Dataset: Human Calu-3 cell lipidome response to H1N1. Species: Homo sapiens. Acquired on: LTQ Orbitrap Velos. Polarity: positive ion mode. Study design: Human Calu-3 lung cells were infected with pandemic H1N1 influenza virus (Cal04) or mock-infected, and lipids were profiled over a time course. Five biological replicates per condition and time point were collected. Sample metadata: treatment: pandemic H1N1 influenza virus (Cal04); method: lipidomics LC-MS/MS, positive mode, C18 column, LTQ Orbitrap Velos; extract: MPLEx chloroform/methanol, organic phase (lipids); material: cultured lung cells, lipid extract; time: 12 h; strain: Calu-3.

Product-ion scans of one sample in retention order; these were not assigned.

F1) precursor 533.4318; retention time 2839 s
top, over 50%	309.358
high, 15 to 50%	293.911, 350.212, 419.306, 487.255, 489.176, 490.042, 501.341, 512.958, 517.343

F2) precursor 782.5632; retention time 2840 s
top, over 50%	184.062
high, 15 to 50%	185.118, 723.540, 782.555
mid, 4 to 15%	166.080, 185.994, 315.036, 482.693, 509.687
low, up to 4%	599.552

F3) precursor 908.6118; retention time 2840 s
top, over 50%	286.967, 649.570
high, 15 to 50%	283.004, 603.607, 627.695, 648.503
mid, 4 to 15%	287.960, 626.532, 643.356, 890.577

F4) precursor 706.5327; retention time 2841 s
top, over 50%	183.990
mid, 4 to 15%	185.042, 186.065, 482.423, 688.742
low, up to 4%	436.258, 485.267, 524.626, 611.406, 662.943

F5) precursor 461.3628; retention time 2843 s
top, over 50%	141.153, 155.136, 289.069, 303.138
high, 15 to 50%	307.117, 321.279
mid, 4 to 15%	149.082, 443.327
low, up to 4%	273.014, 328.282

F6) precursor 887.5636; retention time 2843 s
top, over 50%	184.073, 283.018
high, 15 to 50%	284.023, 285.024, 341.304, 605.539
mid, 4 to 15%	269.223, 287.236, 343.262, 725.561

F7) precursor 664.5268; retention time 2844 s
top, over 50%	183.989
low, up to 4%	184.891, 345.242, 621.588, 646.526, 647.362

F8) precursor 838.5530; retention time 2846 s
top, over 50%	820.695
high, 15 to 50%	653.497
mid, 4 to 15%	184.039, 544.361, 655.529, 779.533, 780.301, 783.284, 805.790, 821.423

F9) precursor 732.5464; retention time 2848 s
top, over 50%	184.110
high, 15 to 50%	185.102
mid, 4 to 15%	186.097, 677.365
low, up to 4%	477.430, 483.460, 484.941, 635.693, 657.607, 714.812

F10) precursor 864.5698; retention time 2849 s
top, over 50%	779.695, 846.782
high, 15 to 50%	183.973, 538.601, 554.488, 609.299, 679.769, 805.554, 832.872, 846.110

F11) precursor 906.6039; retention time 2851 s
top, over 50%	287.073, 847.724, 888.580, 889.700
high, 15 to 50%	355.206, 429.166, 643.656, 651.585, 846.462, 848.673

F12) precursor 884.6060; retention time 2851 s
top, over 50%	884.607
mid, 4 to 15%	184.073, 722.552
low, up to 4%	365.104, 723.558

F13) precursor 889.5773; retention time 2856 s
top, over 50%	629.484
high, 15 to 50%	647.641, 813.521, 829.604, 831.487, 871.502
mid, 4 to 15%	519.305, 802.434, 854.284, 872.494

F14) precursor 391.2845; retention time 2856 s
top, over 50%	279.266, 317.182, 373.386
high, 15 to 50%	194.999, 224.243, 250.274, 257.262, 327.237, 363.186
mid, 4 to 15%	261.116

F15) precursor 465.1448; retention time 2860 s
top, over 50%	344.015, 361.026, 362.026
high, 15 to 50%	149.044, 343.014, 360.027, 432.087
mid, 4 to 15%	151.041, 324.963, 342.021

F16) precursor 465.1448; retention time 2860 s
top, over 50%	448.259
high, 15 to 50%	387.247, 409.370, 446.426
mid, 4 to 15%	253.254, 379.320, 403.278, 428.373, 429.277, 438.443

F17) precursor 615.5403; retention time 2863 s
top, over 50%	341.248
high, 15 to 50%	327.252
mid, 4 to 15%	257.153
low, up to 4%	271.197, 339.298, 395.252

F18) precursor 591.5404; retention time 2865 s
top, over 50%	265.235, 279.261
high, 15 to 50%	239.227, 253.191, 261.245, 280.350, 321.263, 335.332, 517.618
mid, 4 to 15%	247.191

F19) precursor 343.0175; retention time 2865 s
top, over 50%	343.016
high, 15 to 50%	325.987, 326.985
low, up to 4%	91.058, 324.987

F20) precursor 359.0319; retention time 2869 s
top, over 50%	273.240, 285.264, 341.681
high, 15 to 50%	177.091, 237.207, 247.130, 268.982, 314.363, 315.115, 340.253

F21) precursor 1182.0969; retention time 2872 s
top, over 50%	601.223, 1165.254
high, 15 to 50%	619.104, 648.239, 688.701, 1163.936
mid, 4 to 15%	434.242, 599.307, 616.138, 701.076

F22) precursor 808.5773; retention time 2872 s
top, over 50%	183.976
high, 15 to 50%	185.065
mid, 4 to 15%	186.034, 520.460, 601.529, 710.452, 721.464, 790.770
low, up to 4%	621.399, 650.481

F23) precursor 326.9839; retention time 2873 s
top, over 50%	326.984
low, up to 4%	98.984, 310.961, 311.958

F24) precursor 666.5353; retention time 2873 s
top, over 50%	184.001
high, 15 to 50%	185.011
mid, 4 to 15%	186.021, 621.373

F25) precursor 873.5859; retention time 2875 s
top, over 50%	184.073, 283.019
high, 15 to 50%	222.013, 591.535
mid, 4 to 15%	116.957, 120.966, 185.077, 340.999, 490.271, 871.663

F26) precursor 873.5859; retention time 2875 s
top, over 50%	283.072, 613.568
high, 15 to 50%	222.007, 591.603, 617.569, 674.528, 772.581, 775.788, 855.708
mid, 4 to 15%	786.699

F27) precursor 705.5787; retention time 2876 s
top, over 50%	184.018
high, 15 to 50%	185.008
mid, 4 to 15%	186.005, 687.584

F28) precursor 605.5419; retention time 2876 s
top, over 50%	342.287, 343.336
high, 15 to 50%	313.272, 314.267, 341.310
mid, 4 to 15%	265.289, 266.304, 267.261, 339.331, 531.665

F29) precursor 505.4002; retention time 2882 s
top, over 50%	193.028, 355.279, 398.215, 447.207, 466.206, 469.675, 487.515, 488.339, 496.863
high, 15 to 50%	461.171

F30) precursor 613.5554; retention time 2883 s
top, over 50%	281.317, 373.345
high, 15 to 50%	155.191, 225.196, 297.224, 371.388, 557.352
mid, 4 to 15%	145.085, 345.307, 595.500

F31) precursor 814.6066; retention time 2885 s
top, over 50%	184.161
high, 15 to 50%	548.359, 629.676, 716.449, 755.107, 796.752
mid, 4 to 15%	309.934, 491.468, 510.468, 607.204

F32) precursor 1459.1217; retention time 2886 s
top, over 50%	756.600, 939.619
high, 15 to 50%	703.626
mid, 4 to 15%	770.606
low, up to 4%	717.686, 940.429

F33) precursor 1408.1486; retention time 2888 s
top, over 50%	703.626, 704.599, 887.671
high, 15 to 50%	705.612, 886.685, 888.649
low, up to 4%	717.743, 718.700

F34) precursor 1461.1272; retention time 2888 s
top, over 50%	756.602, 757.605, 939.627, 940.648
high, 15 to 50%	703.641, 704.612, 758.603, 941.668
mid, 4 to 15%	705.606, 771.580

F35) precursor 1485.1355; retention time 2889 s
top, over 50%	703.612, 782.631, 965.670
high, 15 to 50%	964.754
mid, 4 to 15%	704.719, 780.634, 781.651, 796.607, 963.695
low, up to 4%	717.739

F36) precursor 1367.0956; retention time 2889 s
top, over 50%	664.549, 703.588, 847.632
mid, 4 to 15%	678.564, 717.640, 886.702
low, up to 4%	788.608, 846.698

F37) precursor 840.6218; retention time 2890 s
top, over 50%	767.423, 781.539, 822.576
high, 15 to 50%	184.093, 339.194, 370.448, 657.644, 737.589, 739.922
mid, 4 to 15%	807.558

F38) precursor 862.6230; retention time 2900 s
top, over 50%	844.722
high, 15 to 50%	520.548
mid, 4 to 15%	538.608, 677.702, 700.462, 844.110
low, up to 4%	640.566, 682.774

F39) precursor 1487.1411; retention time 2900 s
top, over 50%	782.624, 783.618, 965.655, 966.673
high, 15 to 50%	703.598, 704.604, 784.586, 967.669
mid, 4 to 15%	705.642, 797.708

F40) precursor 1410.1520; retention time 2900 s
top, over 50%	184.073
high, 15 to 50%	185.077
mid, 4 to 15%	125.000, 186.077

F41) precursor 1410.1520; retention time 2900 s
top, over 50%	704.596, 705.590, 706.614, 888.691, 889.658
high, 15 to 50%	703.566, 707.694, 887.735, 890.744
mid, 4 to 15%	886.817

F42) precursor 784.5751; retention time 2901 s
top, over 50%	183.968
high, 15 to 50%	185.017
mid, 4 to 15%	186.083
low, up to 4%	725.627

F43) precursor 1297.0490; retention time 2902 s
top, over 50%	184.073
high, 15 to 50%	104.107, 594.484
mid, 4 to 15%	125.000

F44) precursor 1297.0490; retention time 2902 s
top, over 50%	594.502, 703.616
high, 15 to 50%	777.556, 806.751
mid, 4 to 15%	576.545, 608.604, 704.486, 778.265
low, up to 4%	595.449, 718.204

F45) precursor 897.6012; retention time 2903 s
top, over 50%	637.640
high, 15 to 50%	289.074, 614.949, 714.566, 762.442, 789.816, 839.552, 847.734, 880.171, 897.610

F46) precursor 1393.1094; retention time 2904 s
top, over 50%	690.580, 703.575, 873.749
high, 15 to 50%	704.635
mid, 4 to 15%	685.725, 689.614, 717.683, 873.010
low, up to 4%	688.553, 886.789

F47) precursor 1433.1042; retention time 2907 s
top, over 50%	703.644, 730.587, 913.649, 914.668
high, 15 to 50%	704.619, 731.577
mid, 4 to 15%	744.768, 745.640, 1081.870, 1082.585

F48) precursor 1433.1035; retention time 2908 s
top, over 50%	703.584, 730.551, 913.587
mid, 4 to 15%	744.638
low, up to 4%	685.628, 717.729, 833.592, 1081.299

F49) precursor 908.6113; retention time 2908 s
top, over 50%	389.085, 849.557, 850.497
high, 15 to 50%	329.052, 388.122, 390.094, 725.676, 726.615
mid, 4 to 15%	310.299, 890.909

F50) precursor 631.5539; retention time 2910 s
top, over 50%	340.259, 341.327, 345.218, 346.326, 347.264
high, 15 to 50%	272.264, 290.257, 339.422, 342.317, 557.653

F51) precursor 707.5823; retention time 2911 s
top, over 50%	184.073
high, 15 to 50%	185.077, 186.077
mid, 4 to 15%	187.081
low, up to 4%	125.000

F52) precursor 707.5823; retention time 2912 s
top, over 50%	184.051
high, 15 to 50%	185.018, 186.029, 186.986, 689.541
mid, 4 to 15%	690.588, 691.710
low, up to 4%	452.188, 483.171, 583.634

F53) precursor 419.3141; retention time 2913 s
top, over 50%	149.023
mid, 4 to 15%	93.082, 101.991, 117.070, 138.116, 206.083, 222.001, 317.280, 360.835, 383.662

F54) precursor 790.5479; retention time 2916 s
top, over 50%	605.600
high, 15 to 50%	692.446
mid, 4 to 15%	184.045, 603.604, 604.653, 772.748
low, up to 4%	693.304, 731.590

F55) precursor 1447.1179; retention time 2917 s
top, over 50%	703.618, 744.671, 927.659
high, 15 to 50%	664.672, 690.608, 756.635, 782.631
mid, 4 to 15%	665.595, 758.709, 783.689

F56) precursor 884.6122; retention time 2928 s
top, over 50%	184.049, 797.572, 866.643
high, 15 to 50%	453.528, 587.955, 646.514, 671.482, 821.967, 852.624, 867.706

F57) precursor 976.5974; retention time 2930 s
top, over 50%	716.576, 916.681, 957.794
high, 15 to 50%	273.045, 563.565, 576.636, 636.421, 787.925, 932.733, 958.972

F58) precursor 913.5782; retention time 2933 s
top, over 50%	184.073, 283.018
high, 15 to 50%	284.022, 295.242, 313.253, 341.305, 369.277, 631.554, 653.539
mid, 4 to 15%	285.023

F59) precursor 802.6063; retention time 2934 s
top, over 50%	184.085
high, 15 to 50%	343.301, 784.768
mid, 4 to 15%	474.342, 510.589, 636.719, 674.352, 700.438, 743.278, 766.667

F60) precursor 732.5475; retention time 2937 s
top, over 50%	183.992
high, 15 to 50%	185.060
mid, 4 to 15%	186.112
